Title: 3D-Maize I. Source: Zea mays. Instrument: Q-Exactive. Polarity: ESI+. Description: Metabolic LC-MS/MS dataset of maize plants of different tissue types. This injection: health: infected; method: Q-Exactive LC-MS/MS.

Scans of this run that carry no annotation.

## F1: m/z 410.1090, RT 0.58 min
ions = [
    (167.0161, 100),
    (410.1062, 71),
    (141.0004, 35),
    (248.0528, 24),
    (231.0322, 14),
    (168.0218, 9),
    (185.0446, 9),
    (182.9795, 9),
    (139.0230, 8),
    (85.0298, 8)
]

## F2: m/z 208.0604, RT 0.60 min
ions = [
    (180.0655, 100),
    (208.0637, 56),
    (178.0497, 42),
    (193.0369, 35),
    (137.0472, 31),
    (165.0422, 22),
    (163.0283, 17),
    (181.0694, 16),
    (168.0293, 14),
    (183.0527, 12)
]

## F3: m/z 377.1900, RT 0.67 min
ions = [
    (170.0812, 100),
    (152.0706, 90),
    (199.0600, 38),
    (180.0294, 23),
    (85.0299, 20),
    (155.0719, 16),
    (125.0246, 15),
    (171.0867, 15),
    (97.0297, 14),
    (127.0400, 10)
]

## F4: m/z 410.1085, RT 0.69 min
ions = [
    (410.1066, 100),
    (248.0527, 30),
    (185.0424, 10),
    (366.0728, 7),
    (250.0353, 5),
    (167.0170, 4),
    (286.1103, 3),
    (249.0579, 3),
    (164.0357, 2),
    (247.0612, 2)
]

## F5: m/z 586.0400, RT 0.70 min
ions = [
    (398.0163, 100),
    (380.0055, 61),
    (366.0805, 55),
    (253.9750, 50),
    (234.9941, 26),
    (367.0889, 24),
    (322.0071, 20),
    (397.0195, 19),
    (399.0309, 15),
    (235.9663, 8)
]

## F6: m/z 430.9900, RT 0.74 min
ions = [
    (155.0704, 100),
    (216.9795, 85),
    (172.9921, 61),
    (104.9639, 43),
    (208.0637, 40),
    (170.9743, 40),
    (122.9757, 30),
    (202.9671, 29),
    (178.0500, 29),
    (188.9846, 28)
]

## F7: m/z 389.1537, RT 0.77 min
ions = [
    (149.0234, 100),
    (194.0448, 79),
    (164.0365, 45),
    (212.0552, 20),
    (182.0449, 15),
    (167.0341, 14),
    (166.0502, 13),
    (155.0702, 10),
    (208.0638, 10),
    (85.0298, 6)
]

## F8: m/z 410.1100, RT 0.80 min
ions = [
    (410.1069, 100),
    (248.0526, 33),
    (366.0677, 14),
    (185.0450, 12),
    (249.0580, 3),
    (248.0285, 3),
    (348.0652, 2),
    (203.0548, 2),
    (164.0363, 2),
    (224.1509, 2)
]

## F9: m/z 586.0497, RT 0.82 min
ions = [
    (398.0170, 100),
    (380.0056, 71),
    (253.9783, 43),
    (234.9935, 32),
    (399.0277, 27),
    (295.9900, 21),
    (225.9820, 18),
    (397.0169, 9),
    (322.0031, 9),
    (303.9931, 8)
]

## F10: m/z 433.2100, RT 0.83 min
ions = [
    (155.0703, 100),
    (433.2064, 33),
    (366.0791, 26),
    (173.0806, 23),
    (111.0444, 16),
    (217.1106, 15),
    (156.0736, 14),
    (208.0636, 13),
    (164.0366, 8),
    (240.0355, 6)
]

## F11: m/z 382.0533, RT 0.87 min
ions = [
    (382.0539, 100),
    (185.0452, 24),
    (147.0072, 21),
    (221.0444, 13),
    (252.0755, 9),
    (164.0359, 7),
    (221.0809, 7),
    (220.1378, 7),
    (85.0295, 6),
    (91.9268, 6)
]

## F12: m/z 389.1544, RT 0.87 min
ions = [
    (149.0234, 100),
    (194.0449, 65),
    (164.0342, 48),
    (182.0448, 20),
    (212.0553, 16),
    (166.0503, 11),
    (167.0337, 9),
    (155.0724, 8),
    (165.0383, 6),
    (208.0639, 6)
]

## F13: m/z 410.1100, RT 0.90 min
ions = [
    (410.1072, 100),
    (248.0528, 35),
    (366.0660, 25),
    (185.0425, 13),
    (290.0557, 3),
    (248.0244, 3),
    (240.0383, 3),
    (264.0382, 3),
    (249.0587, 3),
    (384.0884, 2)
]

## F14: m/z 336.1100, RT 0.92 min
ions = [
    (336.1054, 100),
    (146.0621, 34),
    (174.0575, 12),
    (192.0679, 6),
    (164.0354, 4),
    (109.0294, 4),
    (85.0298, 3),
    (319.3686, 3),
    (97.0297, 3),
    (175.8728, 3)
]

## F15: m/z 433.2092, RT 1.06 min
ions = [
    (155.0703, 100),
    (198.0220, 31),
    (433.2071, 30),
    (173.0808, 25),
    (180.0141, 21),
    (217.1105, 15),
    (111.0444, 15),
    (208.0638, 11),
    (156.0758, 10),
    (389.1877, 10)
]

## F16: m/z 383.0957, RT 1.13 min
ions = [
    (383.0941, 100),
    (185.0450, 37),
    (85.0298, 21),
    (221.0465, 17),
    (203.0359, 10),
    (221.0820, 8),
    (127.0402, 7),
    (97.0296, 7),
    (109.0295, 6),
    (178.0518, 6)
]

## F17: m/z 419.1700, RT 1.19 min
ions = [
    (224.0553, 100),
    (196.0605, 60),
    (242.0654, 20),
    (194.0450, 18),
    (181.0394, 11),
    (153.0569, 8),
    (212.0582, 7),
    (224.0349, 6),
    (85.0297, 5),
    (152.0718, 3)
]

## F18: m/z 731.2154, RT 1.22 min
ions = [
    (178.0499, 100),
    (196.0605, 29),
    (194.0446, 28),
    (179.0561, 11),
    (212.0584, 10),
    (150.0568, 8),
    (197.0658, 3),
    (195.0504, 2)
]

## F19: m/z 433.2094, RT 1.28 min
ions = [
    (155.0702, 100),
    (433.2074, 31),
    (173.0810, 22),
    (208.0604, 19),
    (111.0446, 15),
    (217.1077, 12),
    (156.0760, 9),
    (389.1878, 9),
    (129.0560, 4),
    (127.0768, 4)
]

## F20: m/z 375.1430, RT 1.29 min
ions = [
    (178.0499, 100),
    (196.0606, 19),
    (179.0533, 12),
    (150.0550, 12),
    (194.0449, 10),
    (85.0289, 4),
    (195.0481, 4),
    (166.0500, 3),
    (197.0638, 2),
    (296.0601, 2)
]

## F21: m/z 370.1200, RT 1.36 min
ions = [
    (162.0549, 100),
    (208.0639, 44),
    (164.0343, 41),
    (190.0499, 31),
    (85.0290, 21),
    (159.1035, 13),
    (163.0608, 11),
    (182.0450, 10),
    (97.0300, 9),
    (127.0405, 9)
]

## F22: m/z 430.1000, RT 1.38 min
ions = [
    (250.0347, 100),
    (194.0449, 90),
    (268.0452, 46),
    (178.0500, 35),
    (222.0400, 34),
    (251.0385, 18),
    (195.0513, 9),
    (85.0300, 9),
    (269.0547, 8),
    (208.0632, 8)
]

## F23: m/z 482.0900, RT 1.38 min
ions = [
    (438.1016, 100),
    (482.0917, 60),
    (276.0479, 47),
    (185.0446, 35),
    (439.1100, 15),
    (178.0511, 10),
    (258.0399, 9),
    (169.0515, 9),
    (165.0567, 9),
    (414.2809, 7)
]

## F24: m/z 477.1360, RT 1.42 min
ions = [
    (280.0451, 100),
    (224.0553, 37),
    (298.0557, 28),
    (208.0604, 25),
    (252.0501, 23),
    (281.0487, 14),
    (225.0591, 6),
    (299.0644, 5),
    (226.0177, 5),
    (280.0159, 5)
]

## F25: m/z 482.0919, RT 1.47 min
ions = [
    (438.1003, 100),
    (482.0899, 55),
    (276.0478, 45),
    (439.1110, 25),
    (185.0445, 24),
    (258.0415, 15),
    (178.0520, 12),
    (230.0460, 5),
    (97.0302, 4),
    (336.7204, 4)
]

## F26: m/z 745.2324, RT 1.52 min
ions = [
    (178.0499, 100),
    (208.0604, 72),
    (196.0605, 29),
    (226.0712, 13),
    (150.0571, 10),
    (209.0638, 9),
    (179.0538, 9),
    (180.0660, 6),
    (178.0287, 3),
    (197.0663, 3)
]

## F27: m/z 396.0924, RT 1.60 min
ions = [
    (185.0420, 100),
    (396.0919, 45),
    (231.0474, 42),
    (234.1492, 27),
    (203.0523, 14),
    (132.0461, 10),
    (178.0528, 9),
    (127.0405, 9),
    (85.0298, 9),
    (186.0477, 8)
]

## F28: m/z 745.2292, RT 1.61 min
ions = [
    (178.0499, 100),
    (208.0604, 78),
    (196.0604, 30),
    (226.0709, 14),
    (179.0534, 10),
    (209.0636, 10),
    (150.0551, 8),
    (180.0659, 7),
    (197.0638, 3),
    (193.0369, 3)
]

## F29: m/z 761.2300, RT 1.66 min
ions = [
    (178.0499, 100),
    (196.0604, 35),
    (208.0603, 32),
    (224.0553, 24),
    (226.0712, 13),
    (179.0533, 10),
    (150.0550, 9),
    (242.0661, 6),
    (194.0452, 4),
    (178.0284, 4)
]

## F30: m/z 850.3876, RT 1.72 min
ions = [
    (493.2806, 100),
    (494.2838, 34),
    (265.0858, 13),
    (155.1177, 8),
    (229.2021, 5),
    (251.0698, 5),
    (464.2553, 5),
    (495.2869, 4),
    (214.1920, 3),
    (98.0968, 3)
]
